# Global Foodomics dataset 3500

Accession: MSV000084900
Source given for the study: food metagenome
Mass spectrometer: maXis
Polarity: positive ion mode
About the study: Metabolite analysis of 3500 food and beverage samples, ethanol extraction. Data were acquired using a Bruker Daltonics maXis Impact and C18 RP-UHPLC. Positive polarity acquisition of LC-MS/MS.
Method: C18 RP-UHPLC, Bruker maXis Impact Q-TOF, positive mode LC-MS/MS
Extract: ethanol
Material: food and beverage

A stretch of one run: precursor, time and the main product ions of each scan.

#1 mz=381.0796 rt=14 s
381.0795 1.00
296.0627 0.01

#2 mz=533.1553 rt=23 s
362.0974 1.00
191.0389 0.46
200.0445 0.39
353.0898 0.38
272.0665 0.35
263.0592 0.22
281.0701 0.22
363.0990 0.19
321.0510 0.16
344.0877 0.14
279.0385 0.12
182.0334 0.11
261.0284 0.08
332.0846 0.08
381.0741 0.07
209.0510 0.06
365.1091 0.05
354.0922 0.04

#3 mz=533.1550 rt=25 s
362.0988 1.00
272.0654 0.48
200.0434 0.48
191.0396 0.35
353.0908 0.32
281.0709 0.27
263.0613 0.27
279.0372 0.15
363.1002 0.14
344.0872 0.13
321.0519 0.12
182.0337 0.09
381.0728 0.08
273.0660 0.07
261.0274 0.06
365.0999 0.06
251.0643 0.06
209.0621 0.05

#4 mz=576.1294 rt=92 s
254.0337 1.00
415.0814 0.90
397.0702 0.48
236.0241 0.44
210.0441 0.28
345.1112 0.25
218.0115 0.20
192.0336 0.18
416.0829 0.17
327.1014 0.17
228.0520 0.16
272.0435 0.11
398.0669 0.10
237.0278 0.10
105.0341 0.09
371.0909 0.09
255.0198 0.08
278.0406 0.07

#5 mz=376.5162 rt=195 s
243.0877 1.00
172.0871 0.16
244.0904 0.14
216.0768 0.12
359.1367 0.04
200.0804 0.04
198.0668 0.04

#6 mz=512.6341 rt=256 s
185.1654 1.00
233.1270 0.90
136.0754 0.74
405.7291 0.66
86.0973 0.65
261.1227 0.63
406.2322 0.48
235.1425 0.48
239.1489 0.36
402.2109 0.24
434.2404 0.23
437.2536 0.22
143.1189 0.22
295.1657 0.21
419.2416 0.21
263.1395 0.20
451.2628 0.19
70.0661 0.18

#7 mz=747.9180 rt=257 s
662.8638 1.00
663.3667 0.75
355.1617 0.41
226.1185 0.40
663.8661 0.27
654.3488 0.18
454.2299 0.16
143.1152 0.15
198.1224 0.14
175.1178 0.12
654.8544 0.10
258.1078 0.10
227.1227 0.09
515.3277 0.09
115.0868 0.08
664.3686 0.07
356.1683 0.06
70.0666 0.06

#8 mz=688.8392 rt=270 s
688.8414 1.00
632.2956 0.32
603.7874 0.29
143.1180 0.23
604.2908 0.20
632.7992 0.20
495.7318 0.19
547.7466 0.17
567.2448 0.16
635.3065 0.15
609.2961 0.12
552.7549 0.12
566.7541 0.12
622.0323 0.12
609.7978 0.11
604.7823 0.10
623.2846 0.10
575.7618 0.10

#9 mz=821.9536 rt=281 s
736.3985 1.00
736.9005 0.76
226.1189 0.44
737.4015 0.40
355.1620 0.39
454.2299 0.17
198.1241 0.13
821.9531 0.13
143.1194 0.12
322.1873 0.11
728.3895 0.11
356.1660 0.10
727.8905 0.10
737.9031 0.09
115.0865 0.08
435.2702 0.07
653.8613 0.07
662.3987 0.07

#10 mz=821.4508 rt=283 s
736.3975 1.00
736.8986 0.96
226.1179 0.65
355.1628 0.55
737.4019 0.37
454.2303 0.25
143.1172 0.20
115.0876 0.19
198.1234 0.19
821.4502 0.16
727.8839 0.15
728.3821 0.15
662.3943 0.13
322.1881 0.12
737.9012 0.12
791.4408 0.11
525.2639 0.10
258.1106 0.09

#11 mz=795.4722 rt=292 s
795.4728 1.00
231.1697 0.71
280.1661 0.44
680.3922 0.38
326.1702 0.36
441.3088 0.36
183.1491 0.36
209.0931 0.33
211.1439 0.33
199.1067 0.32
227.1015 0.29
308.1597 0.28
393.2476 0.28
197.1279 0.27
439.2549 0.26
86.0982 0.26
478.2661 0.25
736.9337 0.24

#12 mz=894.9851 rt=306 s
809.9318 1.00
810.4342 0.89
355.1626 0.62
226.1187 0.51
810.9379 0.35
894.9827 0.30
454.2293 0.27
469.2545 0.22
143.1177 0.15
811.4363 0.15
198.1235 0.13
356.1639 0.13
525.2672 0.13
653.8571 0.12
801.4218 0.12
115.0878 0.12
582.3365 0.11
567.3146 0.10

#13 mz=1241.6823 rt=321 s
441.3096 1.00
1151.6898 0.97
1131.5742 0.91
864.4474 0.78
864.9498 0.77
730.9520 0.77
1131.0778 0.71
734.3741 0.68
731.4526 0.63
1132.0779 0.62
734.8760 0.60
649.3220 0.59
807.9081 0.59
1241.6820 0.58
808.4080 0.57
1152.6932 0.53
1094.6702 0.49
921.4941 0.47

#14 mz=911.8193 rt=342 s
227.1032 1.00
223.1072 0.74
326.1719 0.60
120.0811 0.59
355.1606 0.44
548.2713 0.36
226.1190 0.34
471.2238 0.33
199.1086 0.30
454.2282 0.24
886.4785 0.23
245.1296 0.23
217.1347 0.22
322.1750 0.20
885.9781 0.17
298.1779 0.17
327.1700 0.17
570.2880 0.16

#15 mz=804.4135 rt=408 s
558.3207 1.00
339.2879 0.76
559.3199 0.22
340.2925 0.13
220.0344 0.12
588.3292 0.12
122.0608 0.11
540.3099 0.10
152.0726 0.10
294.0722 0.07
804.4075 0.07
480.3046 0.06
170.0795 0.05
140.0703 0.05
188.0956 0.05
606.3423 0.05
541.3130 0.04
560.3309 0.04

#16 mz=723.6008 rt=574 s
723.6013 1.00
625.5179 0.01
603.5357 0.01
184.0729 0.01
604.5399 0.01
120.9654 0.01
623.5081 0.01
721.4796 0.01

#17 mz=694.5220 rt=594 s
694.5222 1.00
184.0734 0.15
577.5165 0.10
511.4883 0.06
599.4973 0.05
451.3378 0.05
514.4525 0.04
578.5303 0.04
601.5167 0.04
190.9016 0.03
600.5157 0.03
575.5085 0.03
510.4824 0.03

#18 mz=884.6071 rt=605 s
884.6078 1.00
880.7515 0.01

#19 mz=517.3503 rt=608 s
517.3492 1.00
407.3153 0.21
215.1298 0.19
429.2973 0.12
237.1127 0.10
408.3264 0.10

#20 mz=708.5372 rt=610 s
708.5385 1.00
365.1079 0.05
571.4767 0.04
184.0724 0.03
288.7988 0.03

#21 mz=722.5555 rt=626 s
722.5551 1.00
625.5205 0.01
603.5350 0.01
184.0755 0.01
560.4982 0.01

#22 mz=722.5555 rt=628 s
722.5533 1.00
625.5150 0.27
603.5361 0.20
539.5215 0.16
604.5378 0.13
626.5145 0.12
184.0730 0.09
264.2689 0.09
120.9669 0.07
607.3962 0.06
265.2572 0.05
546.5189 0.05
627.5386 0.05

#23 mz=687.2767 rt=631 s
519.3667 1.00
520.3693 0.28
545.3802 0.15
409.3317 0.15
184.0726 0.11
521.3759 0.09
215.1290 0.08
546.3876 0.05
685.4373 0.05
431.3146 0.05
237.1111 0.04
432.3167 0.03
410.3323 0.03
195.0879 0.02
164.0072 0.02

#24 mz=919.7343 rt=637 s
919.7371 1.00
319.2249 0.08
639.4970 0.06
637.4756 0.05
507.3660 0.04
879.7477 0.03
597.4876 0.03
601.5197 0.03
917.7140 0.03
602.5201 0.03
638.4771 0.03
917.6635 0.02

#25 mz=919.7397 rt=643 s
919.7354 1.00
917.7185 0.06
637.4800 0.05
319.2249 0.05
639.4897 0.05
597.4922 0.04
521.3848 0.04
601.5203 0.04
365.1074 0.04
879.7510 0.04
623.4982 0.03
599.5075 0.02
574.5490 0.02
598.4888 0.02
602.5195 0.02

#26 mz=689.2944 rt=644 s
521.3807 1.00
522.3842 0.30
547.4728 0.19
548.4753 0.08
383.3186 0.08
327.2548 0.07
405.3004 0.06
299.2205 0.05
523.3907 0.04
321.2043 0.04
355.2853 0.04
184.0744 0.03
349.2387 0.03
687.4797 0.03
406.3011 0.03
384.3257 0.03
328.2552 0.02
195.0895 0.02

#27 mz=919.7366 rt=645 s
919.7377 1.00
319.2252 0.12
637.4796 0.09
917.7115 0.07
574.5579 0.06
639.4982 0.05
236.2355 0.05
575.5590 0.04
522.3854 0.03
601.5256 0.03
365.1080 0.03
640.4956 0.03
638.4733 0.03
602.5325 0.02
597.4938 0.02
880.7480 0.02
899.6614 0.02

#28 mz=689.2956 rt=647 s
521.3813 1.00
522.3868 0.28
547.4722 0.15
548.4757 0.07
523.3909 0.07
411.3477 0.05
383.3151 0.05
405.2970 0.04
271.1931 0.03
293.1742 0.03
184.0740 0.03
687.4799 0.03
299.2192 0.03
433.3301 0.02
195.0894 0.02
327.2491 0.02

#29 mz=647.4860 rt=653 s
645.4702 1.00
647.4819 0.50
319.2249 0.26
557.4183 0.12
445.2939 0.10
327.2513 0.06
124.0888 0.06
126.0672 0.05
353.2704 0.05
320.2294 0.05
558.4150 0.04
446.2933 0.03
529.3961 0.03
559.4299 0.03
355.2811 0.03
328.2562 0.02
423.3137 0.02
279.2349 0.02

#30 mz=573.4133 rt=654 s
573.4122 1.00
271.1915 0.15
293.1697 0.11
272.1945 0.07
463.3724 0.06
485.3568 0.05
407.3165 0.05
435.3478 0.04
127.1095 0.03
99.0809 0.03
457.3282 0.03
436.3537 0.03
429.3014 0.03
464.3744 0.03
507.3929 0.02
571.3950 0.02
408.3154 0.02
294.1782 0.02

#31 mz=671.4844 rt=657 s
671.4827 1.00
184.0722 0.90
533.4146 0.16
319.2242 0.09
669.4669 0.08
445.2944 0.07
583.4404 0.06
317.2078 0.06
534.4233 0.05
355.2902 0.05
353.2738 0.04
109.1012 0.04

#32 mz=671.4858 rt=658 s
671.4859 1.00
184.0744 0.48
319.2226 0.09
317.2126 0.08
533.4247 0.07
355.2857 0.06
535.4003 0.05
583.4346 0.04
584.4423 0.04
356.2872 0.04
577.5172 0.04
669.4678 0.04
534.4193 0.04
471.3049 0.03

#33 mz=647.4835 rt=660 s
645.4706 1.00
647.4847 0.66
355.2832 0.16
291.1925 0.09
135.1173 0.06
559.4362 0.05
381.3010 0.05
121.0996 0.04
513.3918 0.04
561.4498 0.04
644.4872 0.04
389.2308 0.04
491.4088 0.04
383.3133 0.04
261.2221 0.03
379.2857 0.03
377.2653 0.03
319.2273 0.03

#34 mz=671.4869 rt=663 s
671.4862 1.00
317.2088 0.18
583.4333 0.11
443.2768 0.07
184.0737 0.06
355.2828 0.04
584.4343 0.04
561.4492 0.03
318.2140 0.03
319.2229 0.02
585.4538 0.02
356.2975 0.02
445.2912 0.02
263.1652 0.01
381.3029 0.01
669.4646 0.01
444.2780 0.01
211.2050 0.01

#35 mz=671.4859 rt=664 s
671.4868 1.00
184.0739 0.21
317.2102 0.16
355.2870 0.10
583.4323 0.08
289.1797 0.07
443.2729 0.07
535.4030 0.06
584.4374 0.05
585.4446 0.05
356.2971 0.04
291.1969 0.04
263.1603 0.03
445.2889 0.03
629.3867 0.03
415.2379 0.03
536.4013 0.03
283.2601 0.03

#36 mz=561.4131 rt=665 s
561.4135 1.00
271.1887 0.12
282.2789 0.10
257.1743 0.10
559.4140 0.10
451.3804 0.09
559.5219 0.08
437.3657 0.06
473.3571 0.05
310.3082 0.05
409.3347 0.05
395.3181 0.05
375.2592 0.05
452.3812 0.05
417.2930 0.04

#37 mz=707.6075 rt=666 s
707.6080 1.00
705.5884 0.15
648.4910 0.08
649.5030 0.05
647.4761 0.05
536.3994 0.04
561.4124 0.04
705.4955 0.04
650.5126 0.04
383.3178 0.04
365.1029 0.03
535.3942 0.03
569.4500 0.03
329.1640 0.03

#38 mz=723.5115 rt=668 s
723.5184 1.00
317.2125 0.17
720.5485 0.17
443.2746 0.14
721.5473 0.11
603.5322 0.09
625.5162 0.07
635.4647 0.07
101.0715 0.07
561.4105 0.06
636.4711 0.06
407.3208 0.06
318.2156 0.06
685.4322 0.06
686.4449 0.04
319.2146 0.04
495.2671 0.04
637.4730 0.04

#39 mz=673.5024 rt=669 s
673.5012 1.00
671.4871 0.43
184.0746 0.27
321.2402 0.06
585.4495 0.05
293.2106 0.04
319.2256 0.03
383.3148 0.03
583.4343 0.03
409.3332 0.03
447.2976 0.03
291.1942 0.03
587.4598 0.02
586.4544 0.02
263.1618 0.02
529.3986 0.02
353.2726 0.02
502.3570 0.02

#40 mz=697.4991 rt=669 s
697.5012 1.00
289.1796 0.21
415.2454 0.10
409.3267 0.07
599.5101 0.07
603.5372 0.06
609.4505 0.06
317.2080 0.05
549.4067 0.05
695.4818 0.05
383.3183 0.05
601.5134 0.04
610.4681 0.04
291.1946 0.03
514.4604 0.03
311.2960 0.03
407.3210 0.03
638.4559 0.03

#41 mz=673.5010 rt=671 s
673.5016 1.00
671.4880 0.18
184.0738 0.16
319.2256 0.08
585.4502 0.06
293.2079 0.05
473.3226 0.05
321.2382 0.04
355.2789 0.04
381.3013 0.03
557.4162 0.03
419.2809 0.03
587.4655 0.02
320.2237 0.02
383.3153 0.02
409.3322 0.02
353.2710 0.01
563.4750 0.01

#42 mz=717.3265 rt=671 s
549.4127 1.00
550.4170 0.46
551.4141 0.09
327.2542 0.08
715.5147 0.07
433.3308 0.06
355.2856 0.06
195.0882 0.05
383.3159 0.05
349.2368 0.04
411.3481 0.04
350.2379 0.03
573.4915 0.03
412.3688 0.02
384.3197 0.02
377.2609 0.02
299.2240 0.02
405.3028 0.02

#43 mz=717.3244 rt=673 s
549.4127 1.00
550.4172 0.34
411.3501 0.10
327.2539 0.06
715.5054 0.06
195.0920 0.06
433.3316 0.05
551.4130 0.04
573.4904 0.03
299.2207 0.03
321.2048 0.03
383.3222 0.03
349.2351 0.02
405.3081 0.02

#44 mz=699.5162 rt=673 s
699.5182 1.00
697.5019 0.23
611.4596 0.07
293.2073 0.06
603.5332 0.06
173.0806 0.05
549.4098 0.04
612.4651 0.04
407.3198 0.04
317.2012 0.03
275.2038 0.03
289.1787 0.03
514.4539 0.03
696.5026 0.03
381.2984 0.03
239.2372 0.03
638.4628 0.03
550.4100 0.02

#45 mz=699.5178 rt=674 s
699.5165 1.00
293.2096 0.11
697.5054 0.06
611.4670 0.06
419.2737 0.05
407.3091 0.04
173.0790 0.04
613.4750 0.04
381.3004 0.03
383.3137 0.03
603.5356 0.03
612.4714 0.02
429.2921 0.02
294.2119 0.02
638.4572 0.02
420.2794 0.02
421.2903 0.02
289.1822 0.02

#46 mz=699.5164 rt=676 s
699.5186 1.00
645.3633 0.24
293.2098 0.20
273.1899 0.16
173.0779 0.11
311.2986 0.08
646.3700 0.07
611.4618 0.07
603.5343 0.06
697.5112 0.06
409.3307 0.06
549.4139 0.05
407.3179 0.05
419.2775 0.05
421.2865 0.05

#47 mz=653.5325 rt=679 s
355.2847 1.00
650.5078 0.23
356.2868 0.20
563.4675 0.18
407.3179 0.15
381.3036 0.10
383.3157 0.10
547.4720 0.10
408.3198 0.09
211.2032 0.08
279.2315 0.08
423.3086 0.08
384.3133 0.07
651.5084 0.07
147.1156 0.07
379.2857 0.07
564.4690 0.07
409.3279 0.06

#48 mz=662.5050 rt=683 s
662.5055 1.00
495.2668 0.37
551.3315 0.30
659.5181 0.25
573.4448 0.19
439.2000 0.17
293.2072 0.17
419.2778 0.16
607.3903 0.16
321.2412 0.15
383.3977 0.13
468.4152 0.13
660.5247 0.12
601.4444 0.12
467.4104 0.12
381.3855 0.11
552.3345 0.10
496.2697 0.10

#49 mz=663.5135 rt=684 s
661.5019 1.00
663.5163 0.53
495.2681 0.26
551.3280 0.22
439.2018 0.14
660.5285 0.14
552.3303 0.13
293.2095 0.11
573.4478 0.09
607.3938 0.09
440.2025 0.08
311.2939 0.07
279.1915 0.07
496.2702 0.06
608.3887 0.06
383.3116 0.05
369.3042 0.05
383.1411 0.05

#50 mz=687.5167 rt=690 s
687.5175 1.00
685.4343 0.24
319.2234 0.15
599.4675 0.08
621.4701 0.07
369.2990 0.07
445.2933 0.05
601.4739 0.03
622.4705 0.03
547.4658 0.03
405.2580 0.03
383.3205 0.03
321.2353 0.03
685.5622 0.02
563.4264 0.02
600.4667 0.02
495.4332 0.02
407.3177 0.02

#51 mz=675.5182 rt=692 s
675.5170 1.00
673.5035 0.25
321.2398 0.12
184.0743 0.08
293.2079 0.07
475.3400 0.07
559.4355 0.07
355.2849 0.06
291.1939 0.05
383.3173 0.04
560.4354 0.03
503.3718 0.03
585.4478 0.02
409.3326 0.02
587.4602 0.02
322.2431 0.02
417.2587 0.02
531.4042 0.02

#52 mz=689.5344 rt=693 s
687.5197 1.00
689.5343 0.73
319.2263 0.17
686.4387 0.13
547.4767 0.07
320.2303 0.07
599.4696 0.06
563.4309 0.05
309.2010 0.04
369.3008 0.04
95.0861 0.03
445.2903 0.03
446.2973 0.03
447.3036 0.03

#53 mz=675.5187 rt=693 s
675.5172 1.00
673.5029 0.14
293.2101 0.14
321.2394 0.07
559.4324 0.07
447.3093 0.07
184.0733 0.05
383.3159 0.05
355.2860 0.04
587.4686 0.03
560.4401 0.03
448.3156 0.02
449.3260 0.02
265.1769 0.02
294.2110 0.02
589.4398 0.02
405.3008 0.02
475.3437 0.02

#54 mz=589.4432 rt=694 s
589.4446 1.00
587.5445 0.11
479.4093 0.10
285.2065 0.08
587.4696 0.07
409.3315 0.04
501.3981 0.04
480.4080 0.03
141.1290 0.03

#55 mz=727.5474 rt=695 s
727.5492 1.00
725.5327 0.99
589.4466 0.12
317.2083 0.12
685.4313 0.11
319.2224 0.09
563.4238 0.08
443.2735 0.07
686.4382 0.07
637.4784 0.06
590.4462 0.06
639.4979 0.06
445.2949 0.06
409.3343 0.05
640.5003 0.05
638.4838 0.04
564.4270 0.04
318.2112 0.03

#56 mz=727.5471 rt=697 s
727.5481 1.00
725.5328 0.57
685.4391 0.16
589.4426 0.08
317.2137 0.08
611.4658 0.07
637.4803 0.07
409.3341 0.06
445.2924 0.05
686.4397 0.05
319.2213 0.05
613.4818 0.04
639.4960 0.04
318.2182 0.04
443.2894 0.04
447.3101 0.04
640.4958 0.03
724.5524 0.03

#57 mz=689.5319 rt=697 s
687.5165 1.00
689.5327 0.95
319.2232 0.11
601.4769 0.10
686.4418 0.09
279.1950 0.05
600.4815 0.05
599.4803 0.05
253.1344 0.04
335.2588 0.04
259.2061 0.04
547.4777 0.04

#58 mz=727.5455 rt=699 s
727.5479 1.00
725.5310 0.11
321.2420 0.06
447.3090 0.05
686.4462 0.04
293.2095 0.04
611.4644 0.03
685.4333 0.03
317.2045 0.03
639.4972 0.02
577.4390 0.02
612.4703 0.02
448.3128 0.01
425.3369 0.01
435.3483 0.01
471.3150 0.01
457.3268 0.01
409.3291 0.01

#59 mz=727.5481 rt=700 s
727.5481 1.00
321.2414 0.11
725.5334 0.08
447.3076 0.07
293.2080 0.05
639.4955 0.05
685.4421 0.05
577.4415 0.04
407.3147 0.04
611.4666 0.04
317.2119 0.03
640.5057 0.02
448.3146 0.02
319.2215 0.02
686.4429 0.02
429.2991 0.01
409.3347 0.01
435.3506 0.01

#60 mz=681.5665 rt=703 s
678.5362 1.00
381.3009 0.52
409.3327 0.44
383.3149 0.29
679.5422 0.26
575.5021 0.23
410.3371 0.17
382.3010 0.13
591.4971 0.09
576.5034 0.09
399.3097 0.09
265.2528 0.09
384.3206 0.08
590.4842 0.08
592.5071 0.06
247.2416 0.05
677.5292 0.05
135.1156 0.05
